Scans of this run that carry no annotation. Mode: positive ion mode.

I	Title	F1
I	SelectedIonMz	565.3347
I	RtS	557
97.1010 = 55
123.1152 = 39
161.1103 = 37
206.1337 = 40
265.2545 = 86
281.3052 = 46
299.3076 = 156
309.3278 = 47
310.3102 = 90
311.3065 = 63
327.3394 = 40
338.1194 = 59
532.1533 = 38
565.3346 = 999

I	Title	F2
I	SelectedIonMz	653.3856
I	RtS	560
177.1120 = 71
219.1352 = 70
247.2391 = 95
264.2666 = 73
265.2505 = 118
266.2797 = 77
309.2841 = 81
311.2964 = 305
337.1050 = 835
338.1122 = 147
632.6321 = 134
651.5446 = 209
651.6485 = 75
653.3845 = 999

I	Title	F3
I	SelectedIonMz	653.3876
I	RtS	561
225.0688 = 43
227.0892 = 39
264.2634 = 37
284.2973 = 52
311.2979 = 92
312.2978 = 50
337.1053 = 668
338.1081 = 102
632.6348 = 129
633.6423 = 113
650.6440 = 54
651.5540 = 96
651.6624 = 43
653.3871 = 999

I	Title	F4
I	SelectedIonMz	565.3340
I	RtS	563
95.0836 = 48
96.0873 = 68
99.0795 = 75
130.0166 = 46
282.2766 = 143
299.3081 = 79
309.3358 = 84
310.3080 = 108
327.3371 = 56
390.2393 = 48
449.0154 = 55
562.5211 = 48
563.5323 = 45
565.3369 = 999

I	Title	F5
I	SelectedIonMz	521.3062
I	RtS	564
107.0866 = 55
115.0523 = 55
123.0862 = 52
142.0926 = 55
168.0540 = 60
225.0436 = 101
277.1766 = 70
299.0570 = 100
301.8656 = 60
321.1273 = 58
405.3979 = 55
417.0537 = 59
442.6995 = 64
521.3088 = 999

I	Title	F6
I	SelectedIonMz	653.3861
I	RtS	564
95.0858 = 36
157.1245 = 39
163.0747 = 50
284.2916 = 50
309.2817 = 58
311.2951 = 84
337.1045 = 662
338.1079 = 125
632.6398 = 103
633.6309 = 43
634.6449 = 74
650.6608 = 66
651.6537 = 42
653.3897 = 999

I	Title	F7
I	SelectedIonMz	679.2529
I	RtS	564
115.0755 = 173
117.0919 = 616
137.1003 = 149
138.0665 = 152
175.1376 = 253
337.1023 = 837
365.1329 = 999
366.1408 = 557
644.6370 = 165
646.6323 = 152
664.6217 = 163
676.4599 = 146
677.4440 = 155
677.5776 = 205

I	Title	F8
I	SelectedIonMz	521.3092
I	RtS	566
93.0679 = 63
135.0810 = 63
150.0437 = 86
191.9656 = 50
195.0982 = 55
211.1304 = 54
223.0682 = 109
225.0456 = 54
282.0504 = 51
299.0618 = 86
325.9086 = 76
353.1801 = 51
518.3784 = 53
521.3118 = 999

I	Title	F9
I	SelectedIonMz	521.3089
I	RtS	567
111.0127 = 47
137.0920 = 48
149.0419 = 47
149.0574 = 50
154.9848 = 50
167.0551 = 47
178.0076 = 52
179.1078 = 60
225.0406 = 52
231.8309 = 47
299.0618 = 94
345.9691 = 57
359.0311 = 80
521.3145 = 999

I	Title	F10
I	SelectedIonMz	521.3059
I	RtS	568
121.0112 = 47
137.0599 = 54
142.0689 = 47
170.0415 = 78
192.0698 = 48
223.0655 = 128
225.0426 = 150
226.0712 = 47
227.0397 = 65
233.1123 = 51
267.0020 = 58
299.0569 = 48
445.9472 = 49
521.3068 = 999

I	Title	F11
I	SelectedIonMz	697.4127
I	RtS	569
79.0538 = 48
91.0572 = 49
133.1052 = 54
147.0784 = 46
151.0361 = 46
186.1257 = 60
215.1323 = 47
267.1701 = 49
271.1502 = 87
421.2174 = 59
429.2790 = 46
680.4758 = 55
693.6089 = 59
697.4127 = 999

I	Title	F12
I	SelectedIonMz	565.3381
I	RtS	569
111.0478 = 22
133.0896 = 28
184.0733 = 24
193.1592 = 25
199.0617 = 25
243.0853 = 24
269.0248 = 49
269.2115 = 22
282.2797 = 153
290.0890 = 23
310.3176 = 66
323.1524 = 31
327.3377 = 48
565.3363 = 999

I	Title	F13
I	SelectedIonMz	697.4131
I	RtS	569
133.1021 = 47
137.1061 = 59
157.1012 = 52
175.1398 = 47
195.0284 = 47
233.1776 = 79
361.2377 = 66
425.2549 = 59
491.2516 = 54
610.5232 = 53
694.4361 = 50
694.7249 = 51
695.5843 = 101
697.4180 = 999

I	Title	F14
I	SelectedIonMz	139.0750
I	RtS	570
79.0228 = 49
85.0216 = 55
95.0592 = 51
99.0714 = 85
116.9748 = 119
119.9611 = 53
121.0427 = 68
121.1059 = 76
126.9565 = 53
139.0775 = 999

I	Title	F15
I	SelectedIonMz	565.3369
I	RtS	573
123.0400 = 37
181.0761 = 33
281.2923 = 44
282.2814 = 131
283.2873 = 42
299.3069 = 35
309.3302 = 54
310.3062 = 94
311.3151 = 37
327.3382 = 40
328.3403 = 32
563.2673 = 36
563.5274 = 34
565.3375 = 999

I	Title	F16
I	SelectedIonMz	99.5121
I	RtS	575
78.9988 = 169
88.0052 = 671
89.0009 = 111
97.0088 = 999
98.0072 = 482

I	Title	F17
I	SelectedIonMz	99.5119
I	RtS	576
78.9991 = 116
88.0039 = 641
89.0001 = 45
97.0089 = 999
98.0055 = 317

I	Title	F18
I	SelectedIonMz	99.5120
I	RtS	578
82.9873 = 72
86.9417 = 74
88.0032 = 245
89.0041 = 99
97.0093 = 999
98.0070 = 72

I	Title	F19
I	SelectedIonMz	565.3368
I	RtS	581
123.0445 = 42
130.0894 = 45
153.0819 = 43
214.0802 = 55
281.2963 = 54
282.2805 = 65
283.2836 = 47
293.1461 = 43
309.3265 = 92
310.3109 = 369
315.1775 = 76
321.1694 = 47
327.3339 = 96
565.3350 = 999

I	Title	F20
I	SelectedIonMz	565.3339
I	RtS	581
84.0895 = 49
95.0841 = 84
154.0808 = 51
257.1848 = 40
281.2908 = 43
282.2795 = 213
283.2808 = 111
299.3035 = 90
309.3247 = 43
310.3110 = 99
327.3301 = 46
562.3884 = 49
563.3318 = 41
565.3362 = 999

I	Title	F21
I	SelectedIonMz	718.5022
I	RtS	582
81.0305 = 409
117.0899 = 453
175.1343 = 375
186.1234 = 999
273.1984 = 389
351.2232 = 379
389.2570 = 483
438.2943 = 634
447.2942 = 808
467.3084 = 808
467.8120 = 577
496.3286 = 416
505.3402 = 670
525.3477 = 483

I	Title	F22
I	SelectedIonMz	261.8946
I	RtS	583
113.0598 = 295
115.9656 = 999
116.9728 = 434
148.9590 = 516
171.0014 = 311
192.8713 = 557
202.8677 = 385
210.8805 = 958
230.8633 = 573
233.8972 = 794
240.0020 = 548
243.8820 = 401
251.9111 = 458
256.8994 = 311

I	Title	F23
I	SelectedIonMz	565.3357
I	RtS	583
81.0687 = 29
139.0742 = 33
179.0654 = 37
243.0862 = 35
282.2810 = 72
283.2715 = 32
291.1065 = 30
299.0605 = 52
299.3092 = 36
309.3268 = 125
310.3091 = 90
311.3143 = 55
337.1112 = 31
565.3359 = 999

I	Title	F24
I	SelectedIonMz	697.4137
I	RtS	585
80.9508 = 63
81.0680 = 73
97.0647 = 49
99.0448 = 70
108.0865 = 107
163.0177 = 44
259.2149 = 44
283.2596 = 53
289.2292 = 45
291.2194 = 44
375.1660 = 48
375.2998 = 51
411.3619 = 56
697.4156 = 999

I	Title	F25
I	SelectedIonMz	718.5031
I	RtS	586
81.0293 = 999
101.0983 = 349
115.0751 = 453
117.0891 = 605
175.1322 = 474
186.1226 = 415
389.2548 = 563
409.2713 = 601
438.2866 = 515
447.2915 = 474
467.3101 = 774
467.8128 = 370
505.3389 = 377
554.3680 = 377

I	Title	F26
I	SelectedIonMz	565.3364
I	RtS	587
81.0712 = 69
95.0872 = 54
97.0638 = 51
149.1305 = 44
174.9913 = 48
181.1678 = 58
265.2552 = 163
281.2957 = 46
282.2754 = 104
299.3054 = 59
310.3087 = 136
530.4987 = 47
547.4935 = 37
565.3344 = 999

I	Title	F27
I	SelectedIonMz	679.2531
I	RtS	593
108.0852 = 135
123.0801 = 125
137.0577 = 72
140.0696 = 96
209.0826 = 77
255.1711 = 89
273.1856 = 80
284.8175 = 85
337.1018 = 666
365.1339 = 999
366.1422 = 99
675.5538 = 80
676.5753 = 97
677.4553 = 131

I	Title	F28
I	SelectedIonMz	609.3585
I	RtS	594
96.0523 = 29
106.0714 = 26
123.0397 = 47
123.0792 = 47
163.1123 = 23
211.0950 = 32
225.0422 = 29
227.0964 = 34
355.0872 = 28
427.2058 = 23
537.3336 = 26
590.6324 = 23
607.5364 = 37
609.3603 = 999

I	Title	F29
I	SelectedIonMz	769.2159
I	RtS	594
81.0293 = 179
99.0807 = 524
108.0855 = 237
115.0750 = 496
117.0906 = 999
157.1222 = 214
166.1287 = 231
186.1223 = 407
206.1362 = 183
215.1508 = 432
233.1758 = 513
447.2893 = 283
505.3319 = 175
767.6381 = 193

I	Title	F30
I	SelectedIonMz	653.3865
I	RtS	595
117.0948 = 40
186.1250 = 34
264.2685 = 239
265.1743 = 36
265.2758 = 64
282.2773 = 45
337.1040 = 578
338.1022 = 74
365.1408 = 52
415.2283 = 35
427.3031 = 34
632.6323 = 85
633.6407 = 73
653.3839 = 999

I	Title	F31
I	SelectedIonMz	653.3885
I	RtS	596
101.0945 = 39
157.1066 = 53
175.1292 = 58
184.0749 = 34
264.2694 = 215
265.2679 = 79
282.2826 = 39
309.1306 = 38
337.0454 = 50
337.1062 = 694
338.1057 = 174
632.6373 = 57
633.6370 = 36
653.3900 = 999

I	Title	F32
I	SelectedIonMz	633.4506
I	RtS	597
81.0300 = 400
81.0687 = 313
87.0430 = 374
99.0802 = 304
108.0835 = 495
115.0772 = 382
117.0922 = 999
175.1345 = 365
195.1501 = 460
215.1669 = 313
244.1703 = 321
264.2690 = 525
337.1013 = 304
447.2846 = 339

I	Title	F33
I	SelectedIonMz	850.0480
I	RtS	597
167.9378 = 47
227.9269 = 60
228.9110 = 69
245.9401 = 93
248.9169 = 70
258.9722 = 52
359.9529 = 50
563.9641 = 76
655.9777 = 57
675.9833 = 78
807.9230 = 109
808.0066 = 999
808.9996 = 160
850.0510 = 52

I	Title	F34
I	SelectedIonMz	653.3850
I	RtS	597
81.0307 = 61
186.1185 = 63
264.2701 = 353
265.2688 = 83
331.1403 = 60
337.1074 = 620
338.0946 = 68
404.1991 = 57
563.3878 = 61
621.4079 = 65
632.6246 = 173
633.6368 = 104
649.4389 = 63
653.3889 = 999

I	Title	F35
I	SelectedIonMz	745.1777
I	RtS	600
81.0313 = 35
123.0413 = 47
355.8945 = 37
371.2393 = 53
438.7884 = 42
447.3006 = 37
505.3411 = 33
677.4738 = 33
713.5303 = 37
741.3568 = 33
741.4376 = 288
742.4447 = 243
743.4526 = 78
745.1776 = 999

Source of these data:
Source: Homo sapiens
MS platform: maXis
Preparation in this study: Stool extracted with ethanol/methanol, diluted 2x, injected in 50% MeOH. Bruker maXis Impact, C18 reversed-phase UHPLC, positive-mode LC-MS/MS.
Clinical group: born by C-section
Extract: 90% EtOH
Material: stool
Treatment: antibiotic use within <1 month
Title: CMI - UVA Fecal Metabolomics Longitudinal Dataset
